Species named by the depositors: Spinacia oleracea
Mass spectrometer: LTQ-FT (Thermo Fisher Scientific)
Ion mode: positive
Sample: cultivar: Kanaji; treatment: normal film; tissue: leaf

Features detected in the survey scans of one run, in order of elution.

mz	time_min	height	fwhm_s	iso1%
460.682	53.27	6.9e3	13	-
469.355	53.36	8.0e3	99	-
394.876	53.36	6.8e3	33	-
633.417	53.46	6.8e3	37	-
236.184	53.49	2.2e4	22	-
540.614	53.49	1.7e4	49	-
691.033	53.49	9.6e3	17	-
1110.628	53.49	9.4e3	28	141
552.828	53.49	7.2e3	8	-
350.118	53.52	1.2e4	29	-
565.406	53.55	1.4e4	15	44
614.266	53.58	1.1e4	11	-
394.892	53.58	7.1e3	11	-
425.265	53.58	6.9e3	11	-
614.253	53.61	1.0e4	26	-
552.835	53.61	9.1e3	21	-
789.746	53.61	7.5e3	21	-
236.184	53.64	2.0e4	9	-
308.001	53.71	2.1e4	11	-
691.058	53.71	8.3e3	17	-
789.768	53.71	7.6e3	38	-
614.240	53.77	9.6e3	6	-
552.817	53.77	8.0e3	6	-
897.631	53.80	6.8e3	12	-
308.001	53.84	2.4e4	36	-
236.184	53.84	2.1e4	14	-
309.998	53.84	2.0e4	26	-
813.494	53.84	1.3e4	40	59
614.269	53.84	1.1e4	18	-
797.520	53.87	2.5e4	38	49
552.859	53.87	7.8e3	10	-
1198.687	53.90	1.1e4	38	40
614.249	53.90	8.9e3	20	-
789.744	53.90	7.2e3	20	-
792.536	53.94	7.1e3	34	44
1154.565	53.97	6.8e3	30	-
236.184	54.00	1.8e4	16	-
862.607	54.04	2.7e4	28	62
654.511	54.04	7.7e3	28	45
876.622	54.07	1.3e4	28	57
1105.668	54.07	1.3e4	35	-
691.051	54.07	1.1e4	26	-
1009.714	54.07	7.7e3	30	74
394.892	54.07	6.9e3	35	-
1150.570	54.13	1.5e4	32	79
845.591	54.17	1.7e4	30	50
1197.684	54.24	1.1e4	36	136
614.240	54.24	8.9e3	12	-
394.872	54.24	7.1e3	14	-
1105.622	54.27	6.8e3	43	-
236.184	54.30	2.1e4	14	9
1134.750	54.30	1.3e4	59	-
1199.187	54.30	8.2e3	36	-
691.039	54.34	1.1e4	21	-
614.260	54.34	1.1e4	19	-
552.832	54.34	1.0e4	10	-
1382.030	54.34	6.7e3	19	-
789.770	54.41	7.6e3	19	-
309.998	54.44	2.1e4	27	-
552.836	54.44	9.0e3	17	-
1010.646	54.48	1.0e4	27	58
1284.593	54.48	9.3e3	33	-
1286.591	54.48	9.0e3	33	-
979.614	54.48	8.4e3	27	60
614.252	54.51	9.4e3	17	-
909.559	54.55	1.1e4	19	51
1259.675	54.55	7.2e3	35	-
747.506	54.59	2.4e4	27	50
996.629	54.59	1.4e4	29	67
993.630	54.59	1.1e4	27	62
1285.597	54.59	7.3e3	31	-
1264.695	54.62	1.5e4	29	125
940.603	54.65	1.3e4	37	48
1258.672	54.65	1.1e4	31	-
1287.595	54.65	7.0e3	31	62
931.543	54.69	2.3e4	37	64
947.516	54.69	1.0e4	37	68
1266.199	54.69	8.6e3	27	-
394.860	54.72	7.0e3	14	-
552.806	54.76	8.9e3	12	-
789.719	54.76	8.1e3	16	-
614.234	54.79	9.3e3	16	-
1124.626	54.83	1.2e4	41	-
690.988	54.86	8.6e3	16	-
1253.535	54.86	8.3e3	20	-
282.280	54.89	1.7e4	14	21
552.829	54.95	8.3e3	19	-
1254.538	54.95	7.4e3	18	-
469.355	54.95	6.9e3	24	-
540.601	55.05	2.3e4	7	79
545.946	55.05	2.1e4	7	-
608.274	55.05	1.9e4	7	59
691.015	55.05	1.7e4	14	-
269.801	55.05	1.7e4	11	-
614.237	55.05	1.6e4	9	-
359.735	55.05	1.5e4	14	-
834.409	55.05	1.4e4	14	58
552.814	55.05	1.3e4	16	-
539.612	55.05	1.3e4	15	-
502.564	55.05	1.2e4	9	-
826.409	55.05	1.2e4	12	104
269.806	55.05	1.1e4	16	-
460.685	55.05	1.1e4	11	-
269.798	55.05	1.1e4	14	-
834.906	55.05	1.0e4	11	-
553.263	55.05	9.9e3	15	-
179.867	55.05	9.3e3	5	-
376.033	55.05	8.9e3	5	-
223.475	55.05	8.7e3	11	-
188.019	55.05	7.8e3	9	-
822.411	55.05	7.1e3	50	-
552.807	55.08	2.2e4	9	-
789.724	55.08	2.0e4	7	-
1114.555	55.08	1.9e4	12	109
394.867	55.08	1.7e4	9	-
425.241	55.08	1.7e4	7	-
502.556	55.08	1.6e4	11	-
460.675	55.08	1.5e4	11	-
405.215	55.08	1.5e4	11	28
394.872	55.08	1.4e4	16	-
921.339	55.08	1.4e4	7	-
539.603	55.08	1.4e4	11	-
1101.642	55.08	1.3e4	14	59
359.739	55.08	1.3e4	14	-
1080.222	55.08	1.3e4	11	239
368.541	55.08	1.1e4	9	-
215.840	55.08	1.1e4	11	-
607.266	55.08	1.1e4	21	-
270.143	55.08	1.0e4	14	82
179.869	55.08	1.0e4	14	-
359.728	55.08	1.0e4	14	-
958.395	55.08	9.7e3	14	58
270.310	55.08	9.2e3	12	-
810.361	55.08	9.0e3	12	116
215.843	55.08	8.0e3	16	-
179.868	55.08	7.5e3	18	-
614.227	55.11	2.5e4	9	-
789.709	55.11	2.3e4	12	-
394.860	55.11	1.8e4	9	-
552.799	55.11	1.7e4	7	-
502.550	55.11	1.7e4	16	-
615.405	55.11	1.6e4	9	-
551.353	55.11	1.6e4	7	99
425.234	55.11	1.5e4	11	-
304.645	55.11	1.4e4	14	-
1450.815	55.11	1.4e4	16	88
269.803	55.11	1.2e4	18	54
368.537	55.11	1.1e4	7	-
570.327	55.11	1.1e4	7	-
154.000	55.11	9.9e3	9	-
359.732	55.11	9.9e3	14	-
215.845	55.11	9.6e3	9	-
539.594	55.11	9.1e3	18	-
345.504	55.11	9.0e3	9	-
460.678	55.11	9.0e3	9	-
215.842	55.11	8.3e3	12	-
154.173	55.11	8.3e3	11	-
154.174	55.11	7.4e3	12	-
368.544	55.11	7.3e3	12	-
345.511	55.11	7.1e3	18	-
809.408	55.11	7.0e3	15	-
179.870	55.11	6.9e3	12	-
215.839	55.11	6.7e3	18	-
534.938	55.13	2.8e4	9	66
270.313	55.13	2.6e4	13	-
405.216	55.13	1.8e4	9	24
405.467	55.13	1.3e4	9	-
502.545	55.13	1.2e4	5	-
609.299	55.13	8.8e3	14	-
533.266	55.13	8.0e3	9	-
821.907	55.13	7.4e3	16	-
736.885	55.13	7.2e3	9	-
270.305	55.13	6.9e3	12	-
609.249	55.13	6.8e3	14	62
626.346	55.16	2.4e4	11	-
1217.562	55.16	1.6e4	17	75
808.410	55.16	1.6e4	11	44
789.694	55.16	1.3e4	11	-
269.948	55.16	7.1e3	11	-
265.954	55.19	2.1e4	9	-
552.780	55.19	6.8e3	13	-
812.424	55.36	1.2e4	33	-
691.028	55.43	9.0e3	33	-
614.246	55.43	8.3e3	6	-
552.825	55.43	7.8e3	15	-
203.098	55.54	9.0e3	24	-
270.145	55.58	7.0e3	47	-
308.001	55.76	1.1e4	10	-
